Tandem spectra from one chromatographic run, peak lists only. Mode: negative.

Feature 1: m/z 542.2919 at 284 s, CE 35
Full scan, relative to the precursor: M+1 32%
big peaks: 307.3010,298.8125,240.7895,158.9748,115.9201,100.9330 | mid-size peaks: 330.7618,257.7961,181.1161,173.0742,79.9169

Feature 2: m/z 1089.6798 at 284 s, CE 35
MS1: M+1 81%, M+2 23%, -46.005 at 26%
big peaks: 1043.6737 | mid-size peaks: 999.6434,781.3669,426.7508,370.0007,311.0398,239.2882,228.9736,215.7604,155.8006

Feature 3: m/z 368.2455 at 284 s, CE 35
big peaks: 324.0918,303.6971,296.0964,279.0553,276.9352,251.9986,224.0757 | mid-size peaks: 260.2528,251.8498,188.8945,186.1647,183.0498,68.9250

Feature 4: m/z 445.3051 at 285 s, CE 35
big peaks: 112.9849,68.9952 | mid-size peaks: 200.8738,194.1314,95.8924,77.8980

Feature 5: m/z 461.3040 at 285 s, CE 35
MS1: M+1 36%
big peaks: 461.3045 | mid-size peaks: 445.2774,398.0461,142.0363 | small peaks: 368.7933,296.7440,240.7742,151.9620

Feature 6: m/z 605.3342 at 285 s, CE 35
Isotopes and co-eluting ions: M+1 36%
big peaks: 422.1118,158.9745,115.9201,112.9855,100.9331 | mid-size peaks: 518.6627,154.8470,126.0465

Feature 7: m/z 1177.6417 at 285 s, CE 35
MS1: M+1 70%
big peaks: 1035.2336,902.3896,837.6136,651.4973,639.7981,546.6435,518.2233,279.1941,189.8881,158.9745,143.0587,127.0969,125.8941

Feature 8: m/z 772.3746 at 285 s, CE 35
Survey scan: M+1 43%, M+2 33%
big peaks: 594.3860,564.8617,527.0308,478.1107,462.2837,379.4312,300.7801,287.6949,236.1742,158.9742,148.8406,144.9034,115.9198,100.9329

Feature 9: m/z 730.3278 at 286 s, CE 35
big peaks: 684.4351,594.3831,552.3381,531.8328,462.2881,361.3129,325.0573,318.6536,281.1633,244.8543,158.9753,100.9335

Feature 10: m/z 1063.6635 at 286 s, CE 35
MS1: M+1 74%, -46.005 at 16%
big peaks: 1017.6564,973.6351 | mid-size peaks: 981.6417,932.9802,484.3199,418.2062,298.9390,259.0815

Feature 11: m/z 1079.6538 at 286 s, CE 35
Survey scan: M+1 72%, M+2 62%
big peaks: 1043.6770,999.6489,824.3217 | mid-size peaks: 662.4693,418.2068,235.0321,177.8256,117.1492,108.1177

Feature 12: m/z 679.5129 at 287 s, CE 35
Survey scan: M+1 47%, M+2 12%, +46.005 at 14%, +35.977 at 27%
big peaks: 679.5133,517.4603 | small peaks: 601.9065,267.0150

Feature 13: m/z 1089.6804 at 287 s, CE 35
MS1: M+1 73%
big peaks: 1043.6705,999.6479,778.4419,546.8962,477.2150,459.0013,438.9751,398.6912,247.0315,230.0642,221.9471,159.0897,137.9168,107.0559

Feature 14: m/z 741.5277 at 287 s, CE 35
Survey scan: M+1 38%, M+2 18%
big peaks: 741.5264,705.5507,496.4067,466.3981,448.3885 | mid-size peaks: 191.0096,179.1415,168.9020,165.1864,135.1565,129.8529,115.8849,109.0963

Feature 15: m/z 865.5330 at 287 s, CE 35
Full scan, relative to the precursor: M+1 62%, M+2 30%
big peaks: 667.3035,581.6664,442.8017,317.8792,192.0854,166.0630,158.9746,115.9201,109.0686,100.9330

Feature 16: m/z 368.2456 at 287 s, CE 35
big peaks: 324.0920,296.0966,224.0759,199.0450 | mid-size peaks: 268.0656,259.2028,210.2152,172.7879,166.9823,80.0405,72.9291

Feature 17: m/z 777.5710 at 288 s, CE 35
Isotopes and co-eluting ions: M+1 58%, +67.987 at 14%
big peaks: 731.5662,522.4255,492.4148,474.4045 | mid-size peaks: 771.3625,423.0059,332.1195,290.2527,280.2088,272.7728,158.8669,143.9974,139.8423,130.0812

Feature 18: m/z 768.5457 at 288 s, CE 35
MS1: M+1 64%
big peaks: 768.5501,732.5676,614.1143,493.4183,220.7915,131.8711,113.1212,104.0693,101.0995,92.9676

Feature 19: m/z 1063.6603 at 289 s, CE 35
big peaks: 1017.6500,991.1212,973.6317,709.9794,604.4261 | mid-size peaks: 142.8644,136.8914,126.0662,108.0358

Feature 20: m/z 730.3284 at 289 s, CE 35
big peaks: 684.4348,594.3868,572.0834,552.3378,462.2879,158.9757,115.9204,112.9861,100.9336

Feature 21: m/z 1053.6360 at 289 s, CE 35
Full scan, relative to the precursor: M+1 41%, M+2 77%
big peaks: 1017.6583,973.6340,296.8487 | mid-size peaks: 376.1902,229.1233,153.0125,135.0493,129.0377

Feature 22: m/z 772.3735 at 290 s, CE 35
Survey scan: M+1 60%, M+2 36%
big peaks: 594.3809,514.0120,384.2297,192.8904,158.9743,147.0312,131.0842,120.0058,115.9202,109.8441,100.9330

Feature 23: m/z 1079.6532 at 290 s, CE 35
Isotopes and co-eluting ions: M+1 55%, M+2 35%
big peaks: 1043.6747,670.2444,648.4339,648.3270,572.5135,477.1138,370.6655,286.2906,186.1622 | mid-size peaks: 117.0438,110.9317,107.8853,104.9226

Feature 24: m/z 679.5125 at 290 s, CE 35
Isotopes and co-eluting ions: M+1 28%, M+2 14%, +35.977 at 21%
big peaks: 679.5134 | mid-size peaks: 580.2433,576.4487,509.7797,476.4377,344.9187,268.1753,139.1270,93.0650

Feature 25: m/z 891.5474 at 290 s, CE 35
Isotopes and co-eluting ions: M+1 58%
big peaks: 701.6226,697.8002,306.3707,209.7765,200.0796,158.9745,155.1490,115.9200,100.9327,97.9277 | mid-size peaks: 100.0775

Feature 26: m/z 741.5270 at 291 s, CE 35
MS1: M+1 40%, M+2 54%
big peaks: 741.5262,705.5493,533.4404,477.8876,466.3987,448.3886 | mid-size peaks: 515.0001,481.2029,465.0496,258.2857,236.7938,188.8469,185.0971,125.0480

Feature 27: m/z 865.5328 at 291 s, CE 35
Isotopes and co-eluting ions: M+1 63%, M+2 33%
big peaks: 773.6845,480.8942,384.9231,220.8883,201.0284,193.9908,166.8468,158.9747,155.8318,146.1362,100.9329,91.0771

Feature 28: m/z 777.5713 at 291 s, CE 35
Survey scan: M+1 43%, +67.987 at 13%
big peaks: 731.5667,522.4257,492.4156,474.4041 | mid-size peaks: 536.9025,168.1130 | small peaks: 675.5604,599.5861,532.7805,425.2736,380.0164,338.0723,204.8937,186.1241

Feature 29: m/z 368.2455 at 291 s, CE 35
big peaks: 324.0916,296.0969,268.0658,251.9985,224.0762 | mid-size peaks: 343.0667,234.9176,180.1891,172.0825,112.9787

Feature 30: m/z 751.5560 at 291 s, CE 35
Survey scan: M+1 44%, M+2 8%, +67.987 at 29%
big peaks: 718.5543 | mid-size peaks: 577.4532,339.4079,168.1129,150.8793,124.0897,106.8945,103.0463,96.9457

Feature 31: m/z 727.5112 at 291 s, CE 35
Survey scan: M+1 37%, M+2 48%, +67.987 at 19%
big peaks: 727.5171,691.5407,480.4171,462.4076 | mid-size peaks: 616.9172,514.1477,430.7525,344.8828,311.8708,222.1096,212.0648,151.1473,116.0717,112.9857

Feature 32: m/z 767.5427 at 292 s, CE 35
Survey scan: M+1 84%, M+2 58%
big peaks: 767.5415,732.8103,731.5668,509.8506,492.4146,474.4046,412.2160,400.2880,351.4290,303.9541,199.1259 | mid-size peaks: 199.8204,103.9017,95.0181

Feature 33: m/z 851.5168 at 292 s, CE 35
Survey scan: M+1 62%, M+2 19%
big peaks: 801.8234,438.3789,277.8765,158.9746,115.9200,100.9329 | mid-size peaks: 301.2916,95.0429,93.9363

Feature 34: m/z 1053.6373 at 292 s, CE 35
big peaks: 1026.5034,271.9401,212.0108,209.7625,195.8772,166.2006,145.0452,111.8883,108.9768

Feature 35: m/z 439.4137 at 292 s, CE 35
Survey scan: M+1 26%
big peaks: 439.4135,227.2006,199.1693 | mid-size peaks: 242.9720,74.9497

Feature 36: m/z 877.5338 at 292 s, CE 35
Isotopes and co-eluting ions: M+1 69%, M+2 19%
big peaks: 158.9746,115.9199,100.9329 | mid-size peaks: 537.6353,512.5929,460.2672,424.1991,403.7906,194.1330,129.8322,107.0548

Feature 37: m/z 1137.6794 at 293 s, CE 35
big peaks: 1091.6759,458.1381 | mid-size peaks: 1106.6650,465.1087,291.7703,291.7475,263.9280,196.0513,195.8241,181.9090,179.0451,171.0653,158.0583,155.9444

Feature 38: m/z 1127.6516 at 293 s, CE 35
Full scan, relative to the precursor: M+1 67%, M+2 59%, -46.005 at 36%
big peaks: 1091.6747,1047.6506,680.6497,655.9361,513.1786,234.7513 | mid-size peaks: 244.1054,149.1803,128.0578

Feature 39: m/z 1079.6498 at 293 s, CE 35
big peaks: 1043.6643,972.2133,685.5093,604.2176,386.6505,384.3571,371.3724,363.6511,338.3140,278.9426,245.9200,241.8560,209.1565,164.9839

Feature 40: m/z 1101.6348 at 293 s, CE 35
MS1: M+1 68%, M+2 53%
big peaks: 1065.6600,443.1174 | mid-size peaks: 471.1264,439.8270,418.1054,416.2724,179.0685

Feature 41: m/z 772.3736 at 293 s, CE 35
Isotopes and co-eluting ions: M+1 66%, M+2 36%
big peaks: 726.4781,594.3824,575.8706,551.1633,462.2843,405.8462,268.9456,218.9311,204.9552,202.0280,158.9742,120.9430,115.9197,100.9329

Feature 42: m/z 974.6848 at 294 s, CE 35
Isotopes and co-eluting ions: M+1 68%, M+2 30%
big peaks: 791.4591,618.7062,482.6812,465.2097,363.8257,283.8350,250.9164,217.1222,162.9579,143.9066,115.0830,114.9834,113.9049,101.0897

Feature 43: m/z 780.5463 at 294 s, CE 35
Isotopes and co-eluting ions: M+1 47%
big peaks: 780.5450,174.9557,173.8772,141.0965,107.0056,98.8922,92.9859,87.0176

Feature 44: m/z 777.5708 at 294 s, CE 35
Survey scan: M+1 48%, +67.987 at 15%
big peaks: 732.5704,493.4161 | mid-size peaks: 655.6047,492.4128,475.4058,414.7252,373.7854,279.0593,257.2388,240.7318,168.1135,124.0584,107.1068,103.0243

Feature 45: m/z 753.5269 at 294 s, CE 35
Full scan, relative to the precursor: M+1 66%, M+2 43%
big peaks: 719.5572,717.5513,506.4312 | mid-size peaks: 536.4407,508.4370,488.4188,424.7468,420.8548,397.2434 | small peaks: 140.1859,123.8310,116.0713,114.8642,106.9131

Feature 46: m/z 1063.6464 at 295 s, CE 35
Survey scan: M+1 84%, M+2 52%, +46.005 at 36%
big peaks: 1017.6407 | mid-size peaks: 915.7764,708.3926,404.4889,354.3438,311.3420,162.9392,116.9278

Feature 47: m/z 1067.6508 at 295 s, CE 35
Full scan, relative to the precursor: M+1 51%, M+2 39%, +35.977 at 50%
big peaks: 1031.6747,987.6539,589.3494,418.2086 | mid-size peaks: 702.6104,595.8848,574.6115,537.3188,350.8575,300.3253,255.1720,252.3039,222.8240,170.8279

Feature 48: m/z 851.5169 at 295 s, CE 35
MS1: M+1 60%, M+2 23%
big peaks: 680.5481,578.7380,576.1438,559.2327,472.0909,313.1896,304.1002,298.2606,287.2500,227.0239,158.9743,115.9200,101.9334,100.9329

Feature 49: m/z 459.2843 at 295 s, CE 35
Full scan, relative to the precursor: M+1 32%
big peaks: 254.9156,186.9371,186.9284,100.9331 | mid-size peaks: 322.9037,295.9424,233.0284,213.9847,202.8373,165.1610,142.0636,71.9961

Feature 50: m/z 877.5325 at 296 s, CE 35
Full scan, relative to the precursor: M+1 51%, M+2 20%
big peaks: 158.9746,115.9200,100.9329 | mid-size peaks: 618.9946,208.9247,188.0787,113.0383 | small peaks: 96.0017

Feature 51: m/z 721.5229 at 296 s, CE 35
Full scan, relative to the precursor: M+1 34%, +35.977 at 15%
big peaks: 721.5283 | mid-size peaks: 644.5269,582.5536,531.4432,436.4633,435.9673,373.8115,355.8884,309.0069,301.6804,223.0505,98.9138

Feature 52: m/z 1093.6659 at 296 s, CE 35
big peaks: 1057.6914,1013.6609 | mid-size peaks: 655.0353,418.2063,270.1103,231.9627,203.0745,171.1478,166.9748,144.0039,115.9307,114.8506,114.0688

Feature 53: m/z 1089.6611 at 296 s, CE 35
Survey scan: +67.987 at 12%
big peaks: 1043.6541 | mid-size peaks: 876.5596,711.4812,648.3182,582.7130,554.2393,403.9874,221.2723 | small peaks: 155.9572,143.8845,113.8932

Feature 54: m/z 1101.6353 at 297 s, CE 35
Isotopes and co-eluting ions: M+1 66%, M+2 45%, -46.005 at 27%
big peaks: 1065.6581,951.0298,832.3370,452.0539,367.6733,318.3347,248.2926 | mid-size peaks: 179.0191,167.0679,153.8932,129.0179

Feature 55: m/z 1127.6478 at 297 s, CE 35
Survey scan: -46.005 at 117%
big peaks: 1091.6766,629.1686,564.1510,425.9875,389.1592,253.8134,194.7955,177.7866,175.0321,159.9367,130.9675

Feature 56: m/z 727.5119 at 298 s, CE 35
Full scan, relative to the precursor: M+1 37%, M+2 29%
big peaks: 727.5173,691.5405,480.4182,462.4076 | mid-size peaks: 659.1942,545.3038,510.4258,397.2471,316.1909,187.0828,116.0715

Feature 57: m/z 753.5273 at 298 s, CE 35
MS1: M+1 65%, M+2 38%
big peaks: 719.5559,717.5510,506.4298,488.4189 | mid-size peaks: 508.4356,490.4257,393.1365,295.7985,192.2183,185.1015,121.1310,115.9595,102.9368

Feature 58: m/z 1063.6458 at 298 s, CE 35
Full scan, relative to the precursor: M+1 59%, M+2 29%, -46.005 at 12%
big peaks: 1017.6387 | mid-size peaks: 697.3336,685.4664,556.4077,554.2413 | small peaks: 888.5778,850.5437,593.0391,398.3620,301.1296,130.0611,113.0741,107.1471

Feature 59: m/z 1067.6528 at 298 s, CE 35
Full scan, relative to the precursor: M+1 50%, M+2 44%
big peaks: 1031.6761,987.6487 | mid-size peaks: 968.2847,757.3056,691.3428,550.2599,408.1067,263.7280,225.8290,130.0682 | small peaks: 111.9036,106.0864

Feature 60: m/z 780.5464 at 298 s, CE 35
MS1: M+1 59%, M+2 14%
big peaks: 725.1964,673.6234,665.7358,659.7181,421.1090,258.2899,192.7751,148.9105,142.1234,141.9099,124.1117,112.9854,97.0095,94.8918

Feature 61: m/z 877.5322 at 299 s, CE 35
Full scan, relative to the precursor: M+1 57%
big peaks: 158.9745,115.9200,100.9329 | mid-size peaks: 834.7687,770.5233,699.5588,637.1722,403.8486,402.7600,295.0526,289.2081,163.1150,154.8995,115.9237

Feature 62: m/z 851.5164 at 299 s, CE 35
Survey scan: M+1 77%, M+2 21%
big peaks: 648.1050,557.7109,467.9149,281.9731,250.0302,158.9745,115.9200,100.9329 | mid-size peaks: 96.9614

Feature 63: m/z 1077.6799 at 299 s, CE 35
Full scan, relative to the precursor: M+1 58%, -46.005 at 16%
big peaks: 1031.6752,987.6490 | mid-size peaks: 1014.1716,493.7042,472.3552,283.1842,266.1848,233.8956,175.9994,167.0982,132.9458,115.9071,109.8885

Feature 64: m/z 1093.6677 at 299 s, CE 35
big peaks: 1057.6904,1013.6623 | mid-size peaks: 979.1039,682.4015,450.3558,380.8254,247.8542,218.7571,183.8041,161.8210,131.9705,122.9171,111.0473

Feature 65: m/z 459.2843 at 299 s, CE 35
big peaks: 395.9393,322.9041,254.9153,254.8544,186.9372,186.9284,175.1980,100.9332

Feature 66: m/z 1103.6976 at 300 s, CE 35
big peaks: 1057.6897,1013.6614,881.7965,648.0779,337.9559,282.2604,208.9915 | mid-size peaks: 171.1383,134.1213,116.0621

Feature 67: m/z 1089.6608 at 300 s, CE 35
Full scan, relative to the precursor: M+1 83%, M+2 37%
big peaks: 1043.6541 | mid-size peaks: 1004.6096,876.5579,711.4828,650.2124,529.8795,507.0338,453.2411,188.1938,186.7841

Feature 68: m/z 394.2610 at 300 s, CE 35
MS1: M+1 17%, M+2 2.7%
big peaks: 173.4063,116.0499 | mid-size peaks: 252.5418,191.9452,183.8676,154.7617,125.4009,121.2064,93.1600,92.8378,90.6814,78.5316,65.1781

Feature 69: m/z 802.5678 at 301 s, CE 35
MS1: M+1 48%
big peaks: 779.3174,717.5501,679.2788,626.1014,420.3347,389.0315,346.9758,261.9160,255.8419,163.9924,156.1865,150.0293,143.1470 | mid-size peaks: 93.0569

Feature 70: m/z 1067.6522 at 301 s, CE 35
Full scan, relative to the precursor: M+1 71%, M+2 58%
big peaks: 1031.6765,987.6491 | mid-size peaks: 608.4582,544.4778,537.4528,418.2059,339.8345,228.9366,215.0811,147.0505,143.0246 | small peaks: 120.9347,102.9433

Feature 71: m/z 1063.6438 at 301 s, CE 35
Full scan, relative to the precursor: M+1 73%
big peaks: 1017.6390 | small peaks: 1026.5377,325.2248,301.1288,170.0153,137.9987,127.0707,121.0501,103.9410,102.9610,102.0234

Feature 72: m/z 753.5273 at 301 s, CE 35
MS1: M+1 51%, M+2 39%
big peaks: 719.5570,717.5518,506.4314,488.4213 | mid-size peaks: 548.8655,536.4380,478.9904,444.7147,432.6950,397.2440,148.9703,98.0051

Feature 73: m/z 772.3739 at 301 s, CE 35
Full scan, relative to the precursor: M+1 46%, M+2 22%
big peaks: 726.4778,637.1655,594.3820,541.0646,507.1905,462.2840,443.0816,302.1088,183.8364,158.9744,115.9199,113.8429,105.0359,100.9330

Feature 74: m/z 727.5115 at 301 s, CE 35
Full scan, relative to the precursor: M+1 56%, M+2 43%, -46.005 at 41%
big peaks: 727.5172,691.5394,596.0345,484.1689,480.4179,462.4073,397.2460,384.3284,187.0305,180.0241,150.0201,117.8390,112.9857,91.9774

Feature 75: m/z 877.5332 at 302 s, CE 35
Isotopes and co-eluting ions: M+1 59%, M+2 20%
big peaks: 704.6747,473.5300,453.8547,453.8209,389.9803,355.2367,329.3321,197.1803,173.1871,158.9746,141.1306,115.9201,111.0872,100.9329

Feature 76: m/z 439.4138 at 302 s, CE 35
big peaks: 439.4143,422.7394,306.2237,281.2230,272.3293,244.8033,222.7845,222.2806,199.1692,186.1832,169.0427,136.9095,91.0828

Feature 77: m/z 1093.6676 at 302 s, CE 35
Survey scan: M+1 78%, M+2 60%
big peaks: 1057.6910,1013.6641 | mid-size peaks: 848.8625,606.8099,352.2977,298.2966,255.1759,224.8337,207.7683,204.8526,191.0809,174.0503,119.1468

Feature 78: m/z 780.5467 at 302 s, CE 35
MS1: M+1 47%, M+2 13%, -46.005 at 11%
big peaks: 736.3979,480.3991,449.7541,424.1947,297.1849,270.8620,111.9070,103.8787

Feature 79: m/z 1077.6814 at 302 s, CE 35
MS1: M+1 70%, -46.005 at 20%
big peaks: 1031.6743,987.6506 | mid-size peaks: 664.4720,528.7760,475.4716,447.1550,411.9236,357.9565,274.8088,246.8210,245.0217,109.1391

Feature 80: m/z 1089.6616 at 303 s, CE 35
big peaks: 1043.6558,824.0277,334.2529 | mid-size peaks: 918.8354,909.8885,741.5468,738.4984,631.5227,493.4061,490.4955,451.8640,401.8979,372.8015,202.0056

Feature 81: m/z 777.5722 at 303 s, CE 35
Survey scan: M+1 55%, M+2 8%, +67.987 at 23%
big peaks: 731.5663 | mid-size peaks: 727.7286,551.4362,536.4401,506.4305,488.4197 | small peaks: 508.3921,288.6874,168.1131,153.1657,131.9277,116.0707

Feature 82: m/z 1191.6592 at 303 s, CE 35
big peaks: 686.9785,575.1075,455.0530,454.7929,407.9878,270.9197,125.9195,112.0070

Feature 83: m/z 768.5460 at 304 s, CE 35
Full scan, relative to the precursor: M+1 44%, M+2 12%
big peaks: 768.5457,732.5700,489.4242 | mid-size peaks: 570.9242,546.0655,507.4331,488.4236,359.4183,275.0507,249.8059,174.9640,143.8261,126.8631

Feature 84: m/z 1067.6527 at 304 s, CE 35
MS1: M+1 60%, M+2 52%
big peaks: 1031.6748,987.6511 | mid-size peaks: 1004.5942,868.9902,615.3809,423.2157,349.8494,337.6693,316.7894,281.8224,226.0207,211.8830,158.9812,120.8343

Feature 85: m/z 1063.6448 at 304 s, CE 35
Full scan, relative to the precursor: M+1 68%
big peaks: 1017.6402 | mid-size peaks: 955.9559,849.1119,720.2294,550.7839,543.9451,385.8663,164.1039,104.0777,104.0036

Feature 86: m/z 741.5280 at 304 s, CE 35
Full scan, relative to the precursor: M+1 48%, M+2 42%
big peaks: 741.5269,705.5506,480.4146,462.4043 | mid-size peaks: 510.4261,411.2595,379.3302,186.1234,168.1132 | small peaks: 372.1852,298.2487,229.1545,185.1648,116.0711

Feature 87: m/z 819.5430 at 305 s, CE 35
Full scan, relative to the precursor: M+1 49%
big peaks: 112.9849 | mid-size peaks: 731.5718,705.5479,554.4426,374.7762,355.8406,237.1308,232.2285,147.1856,139.0890,130.9901,110.8522,95.0915,93.9788

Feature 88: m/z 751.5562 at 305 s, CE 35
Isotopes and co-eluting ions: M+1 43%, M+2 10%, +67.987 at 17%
big peaks: 717.5510,707.5575,506.4308,488.4204 | mid-size peaks: 706.5577,512.4333,482.4226,464.4101,168.1135,116.0711 | small peaks: 241.8181,240.2773,124.0560

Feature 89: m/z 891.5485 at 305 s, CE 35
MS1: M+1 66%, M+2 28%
big peaks: 158.9745,115.9199,100.9329 | mid-size peaks: 782.3484,590.1314,267.2533,204.9437,162.9822,152.1522 | small peaks: 98.8917

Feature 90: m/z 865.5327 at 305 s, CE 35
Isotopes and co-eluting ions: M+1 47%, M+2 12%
big peaks: 158.9745,115.9199,100.9329 | mid-size peaks: 604.1155,417.7889,272.7174,232.8078,189.9959,182.0030,148.8091,111.9674

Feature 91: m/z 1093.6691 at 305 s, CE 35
big peaks: 1057.6890,413.7648,364.1844,261.8413,239.7734,231.7802,140.1459,136.0168

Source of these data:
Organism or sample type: Homo sapiens
Mass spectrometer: Obitrap ID-X Tribrid
Study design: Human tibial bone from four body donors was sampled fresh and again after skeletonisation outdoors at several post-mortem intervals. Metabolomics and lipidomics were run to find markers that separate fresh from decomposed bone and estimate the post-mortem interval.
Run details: method: HILIC, negative ESI, metabolomics; clinical group: deceased body donor; decomposition stage: Skeletonised; time: 834 days post-mortem; material: tibial bone
Dataset: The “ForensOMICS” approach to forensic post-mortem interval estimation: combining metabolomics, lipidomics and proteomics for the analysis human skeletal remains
